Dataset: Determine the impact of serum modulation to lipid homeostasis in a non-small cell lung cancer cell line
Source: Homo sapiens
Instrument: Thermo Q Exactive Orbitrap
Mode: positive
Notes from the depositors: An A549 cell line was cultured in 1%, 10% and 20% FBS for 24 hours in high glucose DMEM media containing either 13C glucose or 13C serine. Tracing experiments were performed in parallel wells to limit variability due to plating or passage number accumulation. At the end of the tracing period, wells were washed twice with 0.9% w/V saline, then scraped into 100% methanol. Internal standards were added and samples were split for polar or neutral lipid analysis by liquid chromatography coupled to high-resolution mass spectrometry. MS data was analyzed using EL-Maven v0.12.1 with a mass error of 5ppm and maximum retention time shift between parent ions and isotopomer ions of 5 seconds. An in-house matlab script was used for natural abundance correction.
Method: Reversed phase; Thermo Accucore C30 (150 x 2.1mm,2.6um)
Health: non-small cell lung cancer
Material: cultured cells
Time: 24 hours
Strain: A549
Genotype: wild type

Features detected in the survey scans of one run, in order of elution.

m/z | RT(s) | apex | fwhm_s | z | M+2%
755.567 | 1106 | 5.0e5 | 6 | - | -
799.542 | 1106 | 4.9e5 | 14 | 1 | -
781.103 | 1106 | 4.6e5 | 3 | - | -
1167.378 | 1106 | 4.1e5 | 6 | - | -
1170.888 | 1106 | 3.7e5 | 9 | 2 | -
783.111 | 1106 | 3.6e5 | 7 | - | -
909.614 | 1106 | 3.2e5 | 6 | - | -
690.198 | 1106 | 2.5e5 | 4 | - | -
218.511 | 1106 | 1.5e5 | 5 | - | -
212.539 | 1106 | 1.1e5 | 5 | - | -
1160.892 | 1107 | 7.5e5 | 4 | - | -
616.463 | 1107 | 6.6e5 | 1134 | - | -
702.534 | 1107 | 5.0e5 | 7 | - | -
1163.904 | 1107 | 4.5e5 | 4 | - | -
1165.911 | 1107 | 4.3e5 | 6 | - | -
782.108 | 1107 | 4.0e5 | 7 | - | -
220.837 | 1107 | 3.6e5 | 10 | - | -
772.075 | 1107 | 2.9e5 | 7 | - | -
537.164 | 1107 | 2.3e5 | 12 | - | -
220.056 | 1107 | 1.8e5 | 7 | - | -
556.440 | 1107 | 1.4e5 | 13 | - | -
703.535 | 1107 | 8.4e5 | 8 | 1 | -
778.095 | 1107 | 4.7e5 | 7 | - | -
752.561 | 1107 | 3.9e5 | 3 | - | -
1158.885 | 1107 | 3.5e5 | 8 | - | -
1176.408 | 1107 | 3.2e5 | 4 | 1 | 69
1164.406 | 1107 | 3.0e5 | 7 | - | -
1166.412 | 1107 | 2.7e5 | 6 | - | -
790.095 | 1107 | 2.5e5 | 7 | - | -
779.097 | 1108 | 5.0e5 | 10 | - | -
1154.373 | 1108 | 4.3e5 | 5 | - | -
1168.384 | 1108 | 3.6e5 | 6 | - | -
1157.382 | 1108 | 3.4e5 | 9 | - | -
1161.396 | 1108 | 3.2e5 | 8 | - | -
1174.401 | 1108 | 2.8e5 | 5 | - | -
1166.876 | 1108 | 2.3e5 | 6 | - | -
552.561 | 1108 | 2.3e5 | 3 | - | -
712.525 | 1109 | 3.2e5 | 7 | 1 | -
1153.367 | 1109 | 3.2e5 | 7 | - | -
811.642 | 1109 | 2.6e5 | 11 | - | -
1166.377 | 1109 | 4.0e5 | 5 | - | -
570.571 | 1109 | 3.2e5 | 6 | - | -
614.447 | 1109 | 3.1e5 | 47 | - | -
1175.908 | 1109 | 2.2e5 | 5 | - | -
1174.900 | 1109 | 1.8e5 | 4 | - | -
780.100 | 1110 | 4.9e5 | 9 | - | -
1160.393 | 1110 | 4.0e5 | 9 | - | -
743.540 | 1110 | 3.8e5 | 7 | - | -
774.080 | 1110 | 3.7e5 | 5 | - | -
826.619 | 1110 | 3.3e5 | 10 | - | -
785.083 | 1110 | 3.1e5 | 7 | - | -
338.180 | 1110 | 2.0e5 | 9 | - | -
651.532 | 1110 | 1.9e5 | 5 | - | -
600.466 | 1110 | 1.7e5 | 5 | - | -
535.557 | 1110 | 1.4e5 | 2 | - | -
798.538 | 1110 | 8.5e5 | 14 | - | -
805.594 | 1110 | 6.7e5 | 4 | 1 | 96
786.087 | 1110 | 4.8e5 | 8 | 1 | 60
813.688 | 1110 | 4.7e5 | 13 | - | -
827.564 | 1110 | 4.7e5 | 11 | - | -
1170.387 | 1110 | 3.8e5 | 6 | - | -
845.645 | 1110 | 3.5e5 | 20 | - | -
1172.394 | 1110 | 3.4e5 | 9 | 2 | -
809.610 | 1110 | 3.4e5 | 5 | - | -
850.553 | 1110 | 3.0e5 | 7 | - | -
792.105 | 1110 | 2.5e5 | 7 | - | -
202.256 | 1110 | 1.5e5 | 10 | - | -
827.624 | 1111 | 6.2e5 | 10 | - | -
803.589 | 1111 | 4.6e5 | 5 | - | -
829.632 | 1111 | 3.4e5 | 8 | - | -
593.559 | 1111 | 2.0e5 | 7 | - | -
1180.885 | 1111 | 2.0e5 | 3 | - | -
200.314 | 1111 | 1.7e5 | 10 | - | -
809.675 | 1111 | 1.0e6 | 12 | 1 | 84
824.615 | 1111 | 7.8e5 | 9 | - | -
808.671 | 1111 | 7.2e5 | 12 | - | -
492.440 | 1111 | 5.1e5 | 10 | 1 | -
804.591 | 1111 | 4.5e5 | 5 | - | -
780.551 | 1111 | 2.4e5 | 5 | - | -
1168.883 | 1111 | 2.3e5 | 5 | - | -
454.336 | 1111 | 2.3e5 | 15 | - | -
775.086 | 1111 | 1.9e5 | 4 | - | -
338.216 | 1111 | 1.7e5 | 6 | - | -
982.256 | 1111 | 1.2e5 | 3 | - | -
741.553 | 1112 | 9.6e5 | 6 | - | -
824.554 | 1112 | 4.3e5 | 7 | 1 | -
521.438 | 1112 | 3.5e5 | 15 | - | -
556.405 | 1112 | 3.4e5 | 41 | - | -
818.427 | 1112 | 2.9e5 | 69 | - | -
885.614 | 1112 | 2.6e5 | 6 | - | -
607.390 | 1112 | 2.6e5 | 7 | - | -
723.511 | 1112 | 2.5e5 | 5 | - | -
814.691 | 1112 | 2.3e5 | 12 | - | -
703.213 | 1112 | 1.8e5 | 3 | - | -
797.077 | 1112 | 1.8e5 | 3 | - | -
887.622 | 1112 | 1.8e5 | 3 | - | -
568.077 | 1112 | 1.2e5 | 3 | - | -
801.326 | 1113 | 7.1e5 | 5 | - | -
1097.633 | 1113 | 2.5e5 | 5 | - | -
830.634 | 1113 | 1.9e5 | 10 | - | -
322.077 | 1113 | 1.3e5 | 5 | - | -
695.532 | 1113 | 1.2e5 | 3 | - | -
784.570 | 1114 | 8.7e5 | 12 | - | -
798.254 | 1114 | 5.5e5 | 6 | 1 | -
828.627 | 1114 | 3.6e5 | 10 | - | -
781.574 | 1114 | 2.7e5 | 7 | - | -
692.521 | 1114 | 6.7e5 | 7 | 1 | -
665.460 | 1114 | 5.0e5 | 11 | - | -
828.568 | 1114 | 2.7e5 | 9 | - | -
590.562 | 1114 | 2.3e5 | 8 | - | -
625.235 | 1115 | 2.4e5 | 7 | - | -
319.283 | 1115 | 1.3e5 | 8 | - | -
281.050 | 1115 | 1.3e5 | 6 | - | -
865.640 | 1115 | 1.0e6 | 13 | 1 | 96
779.567 | 1115 | 5.2e5 | 6 | - | -
879.687 | 1115 | 3.1e5 | 11 | - | -
588.555 | 1115 | 3.0e5 | 7 | 1 | -
620.565 | 1115 | 1.9e5 | 3 | - | -
881.694 | 1115 | 1.7e5 | 7 | - | -
585.545 | 1115 | 1.3e5 | 5 | - | -
776.557 | 1116 | 7.7e5 | 7 | 1 | 45
772.586 | 1116 | 7.1e5 | 4 | - | -
869.654 | 1116 | 5.8e5 | 13 | 1 | 41
875.674 | 1116 | 4.4e5 | 7 | 1 | 78
873.667 | 1116 | 3.2e5 | 9 | - | -
672.489 | 1116 | 2.2e5 | 70 | - | -
848.554 | 1116 | 2.1e5 | 6 | - | -
586.548 | 1116 | 1.9e5 | 6 | - | -
780.552 | 1116 | 1.4e5 | 5 | - | -
829.663 | 1116 | 7.9e5 | 7 | 1 | -
580.528 | 1116 | 7.8e5 | 7 | 1 | 26
709.583 | 1116 | 5.3e5 | 12 | 1 | -
737.603 | 1116 | 4.5e5 | 9 | - | -
624.235 | 1116 | 4.5e5 | 9 | - | -
835.590 | 1116 | 4.0e5 | 5 | - | -
844.641 | 1116 | 3.9e5 | 17 | - | -
815.695 | 1116 | 3.5e5 | 12 | - | -
267.171 | 1116 | 1.9e5 | 3 | - | -
769.543 | 1117 | 9.5e5 | 3 | - | -
863.634 | 1117 | 9.2e5 | 9 | 1 | -
743.530 | 1117 | 4.6e5 | 7 | - | -
739.609 | 1117 | 3.2e5 | 6 | - | -
741.617 | 1117 | 2.8e5 | 8 | - | -
780.571 | 1117 | 2.4e5 | 4 | - | -
872.664 | 1117 | 2.3e5 | 7 | - | -
454.337 | 1117 | 2.0e5 | 63 | - | -
587.552 | 1117 | 1.5e5 | 4 | - | -
716.607 | 1117 | 1.4e5 | 6 | - | -
759.575 | 1118 | 5.2e5 | 10 | - | -
772.525 | 1118 | 4.3e5 | 6 | - | -
717.610 | 1118 | 2.7e5 | 12 | - | -
858.597 | 1118 | 2.5e5 | 13 | 1 | -
833.662 | 1118 | 2.1e5 | 3 | - | -
338.217 | 1118 | 1.5e5 | 21 | - | -
828.660 | 1118 | 7.1e5 | 10 | - | -
861.668 | 1118 | 2.8e5 | 10 | 1 | -
852.668 | 1118 | 2.8e5 | 17 | - | -
846.649 | 1118 | 2.5e5 | 11 | - | -
775.535 | 1118 | 2.0e5 | 5 | - | -
767.539 | 1119 | 6.6e5 | 6 | - | -
868.650 | 1119 | 5.6e5 | 13 | - | -
895.669 | 1119 | 5.5e5 | 10 | 1 | 30
792.589 | 1119 | 4.1e5 | 10 | - | -
853.671 | 1119 | 3.1e5 | 13 | 1 | 47
874.670 | 1119 | 2.4e5 | 9 | - | -
819.374 | 1119 | 2.2e5 | 4 | - | -
807.648 | 1119 | 1.9e5 | 9 | - | -
705.589 | 1119 | 1.4e5 | 4 | - | -
759.623 | 1119 | 1.0e6 | 10 | - | -
688.527 | 1119 | 9.7e5 | 6 | 1 | -
891.656 | 1119 | 8.0e5 | 10 | 1 | 105
736.601 | 1119 | 6.3e5 | 16 | - | -
708.580 | 1119 | 2.2e5 | 13 | - | -
522.507 | 1119 | 2.0e5 | 27 | - | -
742.622 | 1119 | 1.8e5 | 7 | - | -
849.659 | 1120 | 5.3e5 | 15 | - | -
888.646 | 1120 | 4.8e5 | 11 | 1 | 76
691.536 | 1120 | 2.5e5 | 7 | - | -
607.391 | 1120 | 1.6e5 | 6 | - | -
714.542 | 1121 | 4.5e5 | 9 | - | -
756.613 | 1122 | 8.1e5 | 9 | - | -
894.666 | 1122 | 4.9e5 | 9 | - | -
850.662 | 1122 | 3.1e5 | 10 | - | -
666.638 | 1122 | 2.8e5 | 10 | - | -
743.626 | 1122 | 2.5e5 | 13 | - | -
537.165 | 1122 | 2.4e5 | 19 | - | -
667.642 | 1122 | 2.0e5 | 5 | - | -
740.615 | 1122 | 1.7e5 | 9 | - | -
802.574 | 1122 | 1.5e5 | 7 | - | -
635.561 | 1122 | 1.5e5 | 2 | - | -
888.442 | 1122 | 1.3e5 | 6 | - | -
757.617 | 1122 | 9.3e5 | 10 | 1 | -
803.577 | 1122 | 2.0e5 | 5 | - | -
608.560 | 1122 | 1.8e5 | 5 | - | -
640.576 | 1122 | 1.8e5 | 3 | - | -
512.416 | 1122 | 1.2e5 | 12 | - | -
745.632 | 1123 | 2.0e5 | 14 | - | -
780.212 | 1123 | 1.3e5 | 6 | - | -
630.544 | 1123 | 1.0e6 | 6 | 1 | 35
696.650 | 1123 | 5.9e5 | 8 | 1 | -
806.509 | 1123 | 2.8e5 | 7 | 1 | -
744.206 | 1123 | 2.7e5 | 8 | 1 | 49
715.546 | 1123 | 2.2e5 | 9 | - | -
800.568 | 1123 | 2.0e5 | 3 | - | -
793.544 | 1124 | 1.0e6 | 7 | 1 | 29
540.534 | 1124 | 4.7e5 | 6 | 1 | -
801.594 | 1124 | 2.9e5 | 10 | 1 | 85
605.551 | 1124 | 2.7e5 | 10 | - | -
809.623 | 1124 | 2.7e5 | 10 | - | -
805.608 | 1124 | 2.5e5 | 9 | - | -
1040.335 | 1124 | 3.3e5 | 7 | 1 | 87
804.604 | 1124 | 2.1e5 | 6 | - | -
766.645 | 1124 | 2.0e5 | 15 | - | -
812.541 | 1124 | 1.7e5 | 9 | - | -
828.640 | 1125 | 2.6e5 | 9 | - | -
712.607 | 1125 | 1.6e5 | 8 | - | -
630.332 | 1125 | 1.6e5 | 26 | - | -
552.273 | 1125 | 1.2e5 | 3 | - | -
812.517 | 1126 | 4.8e5 | 9 | 1 | -
800.591 | 1126 | 4.1e5 | 11 | - | -
808.620 | 1126 | 3.0e5 | 22 | - | -
908.236 | 1126 | 1.5e5 | 7 | - | -
341.304 | 1126 | 1.3e5 | 5 | - | -
614.179 | 1126 | 1.2e5 | 4 | - | -
769.595 | 1127 | 8.4e5 | 7 | - | -
470.259 | 1127 | 1.2e5 | 13 | - | -
741.650 | 1127 | 1.5e5 | 4 | - | -
851.629 | 1128 | 3.2e5 | 10 | 1 | -
612.163 | 1128 | 1.4e5 | 6 | - | -
540.503 | 1128 | 9.9e5 | 5 | 1 | -
332.320 | 1128 | 5.9e5 | 5 | - | -
288.258 | 1128 | 2.9e5 | 5 | - | -
1058.273 | 1128 | 2.0e5 | 11 | - | -
706.538 | 1128 | 1.9e5 | 10 | - | -
574.533 | 1128 | 1.6e5 | 5 | - | -
805.358 | 1128 | 1.2e5 | 2 | - | -
468.389 | 1128 | 1.2e5 | 6 | - | -
484.348 | 1128 | 1.1e5 | 5 | - | -
521.503 | 1129 | 4.8e5 | 24 | - | -
603.571 | 1129 | 2.8e5 | 5 | - | -
596.469 | 1129 | 2.6e5 | 6 | - | -
371.326 | 1129 | 1.6e5 | 28 | - | -
685.436 | 1129 | 1.2e5 | 12 | - | -
315.195 | 1129 | 1.1e5 | 2 | - | -
388.393 | 1130 | 1.3e5 | 25 | - | -
559.516 | 1130 | 1.3e5 | 5 | - | -
698.360 | 1130 | 1.2e5 | 4 | - | -
798.599 | 1130 | 4.9e5 | 9 | - | -
686.556 | 1130 | 2.1e5 | 13 | - | -
582.592 | 1130 | 2.0e5 | 10 | - | -
1056.273 | 1130 | 2.0e5 | 9 | 1 | -
1059.273 | 1130 | 1.4e5 | 8 | - | -
249.133 | 1130 | 1.0e5 | 4 | - | -
809.652 | 1131 | 8.3e5 | 13 | 1 | -
708.511 | 1131 | 4.7e5 | 36 | 1 | -
717.552 | 1131 | 1.2e5 | 3 | - | -
840.587 | 1131 | 1.1e5 | 5 | - | -
777.233 | 1131 | 1.0e5 | 7 | - | -
848.613 | 1132 | 1.8e5 | 6 | - | -
748.526 | 1132 | 4.3e5 | 6 | 1 | -
736.576 | 1133 | 2.6e5 | 10 | - | -
765.641 | 1134 | 5.6e5 | 7 | - | -
756.554 | 1134 | 4.2e5 | 6 | 1 | -
667.570 | 1134 | 1.7e5 | 6 | - | -
775.546 | 1134 | 1.6e5 | 3 | - | -
877.682 | 1134 | 1.3e5 | 10 | - | -
406.138 | 1134 | 1.0e5 | 4 | - | -
560.471 | 1134 | 8.4e5 | 9 | 1 | -
750.592 | 1134 | 7.1e5 | 10 | - | -
755.609 | 1134 | 5.9e5 | 11 | - | -
758.619 | 1134 | 5.7e5 | 7 | - | -
767.647 | 1134 | 2.1e5 | 9 | - | -
741.651 | 1134 | 2.0e5 | 7 | - | -
342.108 | 1134 | 1.1e5 | 6 | - | -
537.395 | 1135 | 1.0e6 | 9 | 1 | -
661.550 | 1135 | 5.4e5 | 7 | 1 | 19
671.584 | 1135 | 2.9e5 | 6 | 1 | 73
553.368 | 1135 | 2.6e5 | 8 | - | -
739.645 | 1135 | 2.4e5 | 6 | - | -
341.100 | 1135 | 1.4e5 | 18 | - | -
417.729 | 1135 | 1.3e5 | 9 | - | -
675.597 | 1135 | 1.3e5 | 5 | - | -
689.198 | 1135 | 1.2e5 | 5 | - | -
687.566 | 1135 | 7.8e5 | 6 | 1 | -
735.630 | 1135 | 4.3e5 | 7 | 1 | -
831.679 | 1135 | 3.5e5 | 11 | - | -
827.612 | 1135 | 1.6e5 | 5 | - | -
658.541 | 1135 | 1.3e5 | 2 | - | -
420.222 | 1135 | 1.2e5 | 12 | - | -
684.555 | 1135 | 1.2e5 | 10 | - | -
858.597 | 1135 | 1.2e5 | 5 | - | -
833.685 | 1135 | 1.1e5 | 6 | - | -
738.642 | 1135 | 1.1e5 | 3 | - | -
248.058 | 1135 | 1.0e5 | 14 | - | -
822.650 | 1136 | 1.0e6 | 7 | - | -
844.651 | 1136 | 8.4e5 | 11 | - | -
822.598 | 1136 | 4.2e5 | 10 | - | -
801.551 | 1136 | 4.2e5 | 6 | 1 | -
669.577 | 1136 | 2.7e5 | 7 | 1 | -
540.534 | 1136 | 2.3e5 | 6 | - | -
814.662 | 1136 | 2.3e5 | 13 | - | -
692.521 | 1136 | 1.7e5 | 7 | - | -
795.668 | 1136 | 1.6e5 | 9 | - | -
504.107 | 1136 | 1.3e5 | 3 | - | -
356.068 | 1136 | 1.0e5 | 20 | - | -
799.592 | 1136 | 1.1e6 | 11 | 1 | -
740.558 | 1136 | 7.7e5 | 15 | 1 | -
798.540 | 1136 | 7.2e5 | 6 | 1 | -
794.666 | 1136 | 1.5e5 | 8 | - | -
820.521 | 1136 | 1.4e5 | 3 | - | -
333.299 | 1136 | 1.2e5 | 3 | - | -
835.602 | 1137 | 4.3e5 | 11 | - | -
851.675 | 1137 | 2.7e5 | 10 | - | -
849.669 | 1137 | 2.3e5 | 8 | 1 | -
725.163 | 1137 | 1.7e5 | 6 | 1 | -
635.539 | 1137 | 1.3e5 | 4 | - | -
322.174 | 1137 | 1.1e5 | 2 | - | -
826.663 | 1138 | 9.0e5 | 10 | - | -
749.608 | 1138 | 7.3e5 | 4 | - | -
845.655 | 1138 | 7.1e5 | 9 | 1 | 29
825.605 | 1138 | 3.7e5 | 7 | 1 | -
786.251 | 1138 | 3.1e5 | 7 | 1 | 53
759.640 | 1138 | 3.0e5 | 4 | - | -
415.036 | 1138 | 1.6e5 | 5 | - | -
855.690 | 1138 | 1.6e5 | 7 | - | -
860.614 | 1138 | 1.5e5 | 11 | - | -
755.628 | 1138 | 8.4e5 | 6 | - | -
753.621 | 1138 | 8.2e5 | 6 | - | -
750.611 | 1138 | 7.0e5 | 5 | - | -
793.662 | 1138 | 4.4e5 | 11 | - | -
811.655 | 1138 | 3.3e5 | 18 | - | -
503.107 | 1138 | 3.0e5 | 10 | - | -
815.664 | 1138 | 2.9e5 | 15 | - | -
737.637 | 1138 | 2.6e5 | 6 | - | -
853.681 | 1138 | 2.4e5 | 12 | - | -
823.599 | 1138 | 2.1e5 | 9 | - | -
820.585 | 1138 | 1.5e5 | 6 | - | -
359.028 | 1138 | 1.4e5 | 6 | - | -
743.195 | 1138 | 1.1e5 | 5 | - | -
752.618 | 1139 | 9.0e5 | 7 | - | -
813.658 | 1139 | 4.2e5 | 14 | - | -
338.144 | 1139 | 1.1e5 | 3 | - | -
758.638 | 1139 | 4.3e5 | 5 | - | -
808.643 | 1139 | 3.0e5 | 13 | - | -
817.671 | 1139 | 2.5e5 | 11 | - | -
692.692 | 1139 | 1.9e5 | 8 | 1 | -
782.545 | 1139 | 1.9e5 | 5 | - | -
832.681 | 1139 | 1.6e5 | 8 | - | -
758.570 | 1140 | 8.8e5 | 9 | - | -
792.587 | 1140 | 7.9e5 | 10 | 1 | -
823.632 | 1140 | 6.0e5 | 13 | - | -
322.077 | 1140 | 2.2e5 | 34 | - | -
816.667 | 1140 | 1.6e5 | 11 | - | -
852.678 | 1140 | 1.5e5 | 10 | - | -
689.572 | 1140 | 1.5e5 | 9 | - | -
360.323 | 1140 | 1.3e5 | 10 | - | -
797.653 | 1141 | 2.5e5 | 7 | - | -
754.536 | 1141 | 2.2e5 | 6 | - | -
254.161 | 1141 | 1.2e5 | 13 | - | -
367.269 | 1141 | 1.1e5 | 10 | - | -
773.580 | 1141 | 8.2e5 | 8 | - | -
759.571 | 1141 | 7.1e5 | 6 | - | -
594.545 | 1141 | 1.4e5 | 5 | - | -
772.578 | 1142 | 7.5e5 | 7 | - | -
792.550 | 1142 | 2.0e5 | 8 | - | -
1197.632 | 1142 | 1.6e5 | 5 | - | -
882.277 | 1142 | 5.7e5 | 5 | 1 | -
676.528 | 1142 | 2.2e5 | 8 | - | -
629.550 | 1142 | 1.5e5 | 8 | - | -
755.539 | 1142 | 1.2e5 | 5 | - | -
698.360 | 1142 | 1.2e5 | 6 | - | -
920.352 | 1143 | 2.8e5 | 5 | - | -
591.534 | 1143 | 2.1e5 | 6 | - | -
630.192 | 1143 | 1.5e5 | 30 | - | -
380.241 | 1143 | 1.3e5 | 10 | - | -
484.348 | 1143 | 1.1e5 | 6 | - | -
717.594 | 1143 | 1.0e6 | 7 | - | -
709.567 | 1143 | 9.6e5 | 7 | - | -
710.570 | 1143 | 7.9e5 | 7 | - | -
561.524 | 1143 | 7.1e5 | 7 | 1 | -
824.616 | 1143 | 6.7e5 | 10 | 1 | -
816.589 | 1143 | 3.5e5 | 11 | 1 | -
746.509 | 1143 | 3.3e5 | 3 | 1 | -
652.660 | 1143 | 3.1e5 | 7 | 1 | -
898.250 | 1143 | 2.4e5 | 5 | - | -
741.585 | 1143 | 1.8e5 | 6 | - | -
704.210 | 1143 | 1.4e5 | 21 | - | -
679.537 | 1143 | 1.2e5 | 5 | - | -
727.535 | 1144 | 5.7e5 | 6 | - | -
564.536 | 1144 | 2.3e5 | 11 | 1 | -
739.577 | 1144 | 1.3e5 | 5 | - | -
350.326 | 1144 | 1.3e5 | 43 | - | -
844.225 | 1144 | 1.1e5 | 17 | - | -
750.541 | 1145 | 5.7e5 | 7 | 1 | -
719.600 | 1145 | 3.7e5 | 7 | - | -
605.622 | 1145 | 2.0e5 | 6 | - | -
339.289 | 1145 | 1.9e5 | 11 | - | -
850.632 | 1145 | 1.8e5 | 21 | - | -
748.682 | 1145 | 1.6e5 | 10 | - | -
462.297 | 1145 | 1.2e5 | 3 | - | -
